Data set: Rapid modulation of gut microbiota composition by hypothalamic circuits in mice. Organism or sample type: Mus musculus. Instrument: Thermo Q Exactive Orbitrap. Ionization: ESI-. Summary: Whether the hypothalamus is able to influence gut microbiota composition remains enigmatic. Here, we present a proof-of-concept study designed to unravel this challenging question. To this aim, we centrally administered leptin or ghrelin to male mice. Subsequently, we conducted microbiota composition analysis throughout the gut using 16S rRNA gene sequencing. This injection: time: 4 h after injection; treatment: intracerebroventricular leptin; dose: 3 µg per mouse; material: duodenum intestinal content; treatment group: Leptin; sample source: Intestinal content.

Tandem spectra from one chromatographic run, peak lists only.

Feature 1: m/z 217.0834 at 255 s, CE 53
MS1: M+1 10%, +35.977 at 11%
60.8970/26 74.0251/42 91.9901/29 101.0676/25 101.0735/100 113.0740/91 195.8375/31

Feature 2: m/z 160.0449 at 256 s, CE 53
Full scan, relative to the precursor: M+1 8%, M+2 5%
57.3489/51 62.4053/47 70.5166/47 73.2907/50 91.9881/78 91.9931/100 107.4704/55 145.1842/56

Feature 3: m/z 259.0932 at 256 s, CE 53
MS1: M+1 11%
68.9960/43 69.9610/33 87.0572/53 88.9681/42 91.9914/100 129.1048/87 165.1326/49 165.8619/39 181.0615/48

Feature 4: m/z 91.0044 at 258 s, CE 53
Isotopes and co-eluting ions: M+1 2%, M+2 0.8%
61.9518/90 64.7434/87 66.9647/90 72.4375/86 72.5222/100 82.1841/97

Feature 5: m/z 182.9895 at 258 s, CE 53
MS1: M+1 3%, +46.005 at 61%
68.9959/100 112.9870/24

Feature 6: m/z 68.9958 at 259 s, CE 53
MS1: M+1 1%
51.1911/100 52.9190/92 56.8618/93 60.6995/98 65.6537/97 66.5232/99

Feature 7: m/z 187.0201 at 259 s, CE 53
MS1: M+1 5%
53.1424/12 58.2298/12 63.7114/15 69.0189/13 69.5520/12 91.9907/100 97.8031/14 110.5019/16 175.8916/13

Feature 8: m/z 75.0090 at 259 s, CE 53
51.7579/25 75.0091/100

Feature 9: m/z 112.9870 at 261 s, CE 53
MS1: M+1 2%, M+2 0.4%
68.9959/100 112.9872/4

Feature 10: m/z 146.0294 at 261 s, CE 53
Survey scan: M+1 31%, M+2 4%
58.9960/59 65.8843/39 90.0912/36 91.9939/100 112.0691/42 146.0286/63

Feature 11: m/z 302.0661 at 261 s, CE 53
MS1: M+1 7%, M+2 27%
60.0084/33 91.9911/100 163.1305/43 189.0352/43 294.9950/52

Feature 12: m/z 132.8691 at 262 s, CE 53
53.9291/7 62.0389/8 68.9132/9 68.9958/100 71.0138/14 91.9894/11 112.9870/15 115.0051/17 132.8693/78

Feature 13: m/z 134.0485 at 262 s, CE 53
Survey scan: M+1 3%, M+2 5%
61.0146/30 80.9008/31 91.9906/34 107.0378/74 134.0485/100

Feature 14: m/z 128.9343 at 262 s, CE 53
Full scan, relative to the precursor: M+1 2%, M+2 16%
52.2229/19 62.3122/24 69.2477/22 77.9733/19 84.9437/100 91.9903/26

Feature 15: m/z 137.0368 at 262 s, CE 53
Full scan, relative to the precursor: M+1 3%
66.0349/17 91.9901/15 93.0468/100 107.0936/12

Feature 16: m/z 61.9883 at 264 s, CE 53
61.9883/100

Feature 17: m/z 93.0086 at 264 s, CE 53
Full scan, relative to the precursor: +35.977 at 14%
56.9839/17 64.0069/24 65.0146/86 65.9985/27 93.0104/100

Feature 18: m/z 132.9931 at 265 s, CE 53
59.0140/7 68.9958/100 109.1320/6 112.9871/10 115.0056/18

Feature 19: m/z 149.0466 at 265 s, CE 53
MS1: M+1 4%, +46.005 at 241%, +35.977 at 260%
56.2387/29 57.5898/33 59.0139/100 72.1919/29 87.3131/32 90.7519/32 121.5884/35 125.6184/41

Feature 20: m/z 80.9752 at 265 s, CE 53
52.0366/91 56.9782/100 60.6032/85 64.7933/93

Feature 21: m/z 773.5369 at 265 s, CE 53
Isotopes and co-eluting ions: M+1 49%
78.9595/100 88.8735/8 91.9892/12 139.8682/9 279.2331/14 283.2611/10 299.8168/8 374.6674/9 441.5236/8 524.8724/10 773.5396/36

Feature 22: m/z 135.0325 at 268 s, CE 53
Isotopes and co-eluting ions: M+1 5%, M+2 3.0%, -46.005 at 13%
65.0145/44 66.0098/16 92.0263/100 106.0299/3 135.0328/68

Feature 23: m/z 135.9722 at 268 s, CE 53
65.0145/27 66.0099/7 66.0179/30 67.0071/4 67.0131/8 79.9581/3 80.9654/6 92.0262/28 93.0234/23 93.0297/100 93.9557/3 134.0210/5 135.9724/45

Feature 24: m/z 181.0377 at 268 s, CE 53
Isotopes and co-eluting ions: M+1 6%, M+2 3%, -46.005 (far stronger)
65.0146/39 66.0099/11 76.9707/11 79.9580/8 92.0263/100 120.9621/5 135.0326/67

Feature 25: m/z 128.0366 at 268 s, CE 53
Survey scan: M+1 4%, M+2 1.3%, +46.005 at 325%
52.3429/18 52.5514/14 53.8141/21 53.8400/15 91.9908/19 95.5774/19 103.2768/18 128.0368/100

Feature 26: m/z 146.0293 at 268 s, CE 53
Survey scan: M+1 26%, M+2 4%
57.0345/26 59.0652/21 85.0302/50 91.9930/46 129.0209/100

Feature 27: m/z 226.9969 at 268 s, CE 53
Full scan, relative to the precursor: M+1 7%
51.5921/49 61.1886/46 66.5345/44 71.0138/100 77.8377/60 189.0624/52

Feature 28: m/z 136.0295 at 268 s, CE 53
59.9785/4 65.0145/33 66.0099/13 66.0180/36 67.0132/10 80.9655/5 91.9933/14 92.0262/33 93.0234/23 93.0297/100

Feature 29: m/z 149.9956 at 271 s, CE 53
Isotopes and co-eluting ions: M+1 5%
91.9898/25 106.0061/55 127.8649/23 149.9964/100

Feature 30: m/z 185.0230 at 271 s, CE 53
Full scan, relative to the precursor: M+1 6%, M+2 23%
68.9959/100 91.9917/68 105.8932/33 135.9796/35

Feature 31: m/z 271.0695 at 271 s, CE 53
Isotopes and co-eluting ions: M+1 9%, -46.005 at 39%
65.0145/39 66.0100/11 82.0083/7 91.9925/15 92.0262/100 135.0329/48 137.9791/9 142.9384/8

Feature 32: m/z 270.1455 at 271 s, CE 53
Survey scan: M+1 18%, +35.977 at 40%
91.9925/84 95.0811/61 121.9732/65 168.0142/68 244.1402/64 270.1461/100

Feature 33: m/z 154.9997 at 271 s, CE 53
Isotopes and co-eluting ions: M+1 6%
54.3301/47 55.0188/66 55.4922/33 91.9922/100 93.7033/41

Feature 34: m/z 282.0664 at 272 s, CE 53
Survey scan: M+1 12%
54.9324/16 65.0148/25 68.0174/15 76.0805/19 84.9439/15 91.9881/22 91.9929/42 92.0262/100 105.0099/18 135.0330/42 142.8271/19 168.9536/19 258.9335/18

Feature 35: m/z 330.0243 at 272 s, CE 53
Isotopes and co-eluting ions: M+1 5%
68.9959/100 91.9874/17 91.9925/37 164.0975/18 205.1749/17 210.0014/16

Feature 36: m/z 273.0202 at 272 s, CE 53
68.9958/100 89.0250/21 91.9897/28 91.9945/19 112.9876/16 205.1224/15

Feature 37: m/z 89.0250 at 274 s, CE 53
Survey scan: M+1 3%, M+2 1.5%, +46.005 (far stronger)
58.0196/1 71.0138/2 87.0093/3 89.0251/100

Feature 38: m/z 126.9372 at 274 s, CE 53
58.9921/13 72.0119/13 82.9467/100 89.9190/13 91.9885/22 91.9935/28 97.0949/15

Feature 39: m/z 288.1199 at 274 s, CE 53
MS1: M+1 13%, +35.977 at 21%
50.9973/50 51.9816/57 63.8900/52 65.9799/50 91.9890/100 91.9938/90 140.9787/73 242.0170/67

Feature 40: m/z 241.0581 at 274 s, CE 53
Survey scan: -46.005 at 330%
91.9894/84 91.9943/40 105.0208/100 232.9531/36

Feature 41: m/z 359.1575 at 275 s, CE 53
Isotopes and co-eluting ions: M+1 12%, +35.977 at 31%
55.9599/56 88.0405/72 91.9933/100 98.0792/52

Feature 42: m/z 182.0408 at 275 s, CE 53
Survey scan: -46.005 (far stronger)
62.0107/42 65.0145/49 66.0181/42 91.9914/57 92.0260/94 93.0294/100 121.9237/41 163.1699/47

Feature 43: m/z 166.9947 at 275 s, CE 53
68.9959/100 70.0005/41 70.0788/38 91.9921/46 149.9666/47

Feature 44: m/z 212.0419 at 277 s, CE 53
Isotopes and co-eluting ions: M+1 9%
61.9883/100 75.9231/5 91.9877/9 91.9931/13

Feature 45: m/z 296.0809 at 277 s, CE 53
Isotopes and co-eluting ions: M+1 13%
58.0723/75 79.0543/76 89.9793/81 91.9926/100 164.9826/86

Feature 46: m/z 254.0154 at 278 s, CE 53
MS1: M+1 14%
61.9883/100 91.9928/17 113.9870/10 133.0426/9 229.7944/11

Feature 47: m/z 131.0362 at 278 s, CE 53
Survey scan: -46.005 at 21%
59.0201/78 90.0694/77 102.1017/100 113.0659/80

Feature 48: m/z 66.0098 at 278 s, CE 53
51.2411/1 52.8374/2 57.4535/2 58.8634/1 58.9073/2 59.1028/2 59.2518/1 60.3259/2 60.9611/1 63.5579/1 64.1638/2 64.2910/1 64.4884/2 66.0099/100

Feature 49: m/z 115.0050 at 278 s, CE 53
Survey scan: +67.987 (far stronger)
57.3521/89 60.4370/91 70.5038/85 71.0143/100

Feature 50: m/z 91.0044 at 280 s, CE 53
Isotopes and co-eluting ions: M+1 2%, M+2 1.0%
70.0065/100

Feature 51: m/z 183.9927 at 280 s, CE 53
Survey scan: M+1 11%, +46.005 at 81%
68.9958/100 69.9992/52 112.9869/13 113.9903/27 165.2007/5

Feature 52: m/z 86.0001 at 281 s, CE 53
51.7032/5 60.0701/6 86.0003/100

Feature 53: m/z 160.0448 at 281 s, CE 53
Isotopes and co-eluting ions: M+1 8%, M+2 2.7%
64.9038/67 65.8952/83 76.0236/77 91.9921/100

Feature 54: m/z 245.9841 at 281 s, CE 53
61.9883/100 73.8842/12 91.9895/18 170.0888/13

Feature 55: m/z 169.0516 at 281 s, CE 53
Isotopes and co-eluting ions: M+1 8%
52.7340/36 61.5257/45 72.4932/45 73.7983/53 88.1693/49 91.9890/100 91.9943/98 95.6264/46 141.6890/49 161.7343/52 165.0987/51

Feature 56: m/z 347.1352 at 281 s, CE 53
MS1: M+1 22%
55.0598/26 91.9872/41 91.9925/100 264.7299/40

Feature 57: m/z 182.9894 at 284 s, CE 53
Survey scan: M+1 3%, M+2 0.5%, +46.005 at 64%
68.9959/100 112.9872/25

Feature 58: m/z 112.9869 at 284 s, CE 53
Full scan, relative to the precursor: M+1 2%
68.9958/100 112.9870/4

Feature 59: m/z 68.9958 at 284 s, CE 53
61.8289/95 67.2606/100

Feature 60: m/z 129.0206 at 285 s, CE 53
54.7498/18 58.5315/20 62.5782/21 84.9437/100 91.9919/29 98.4805/22
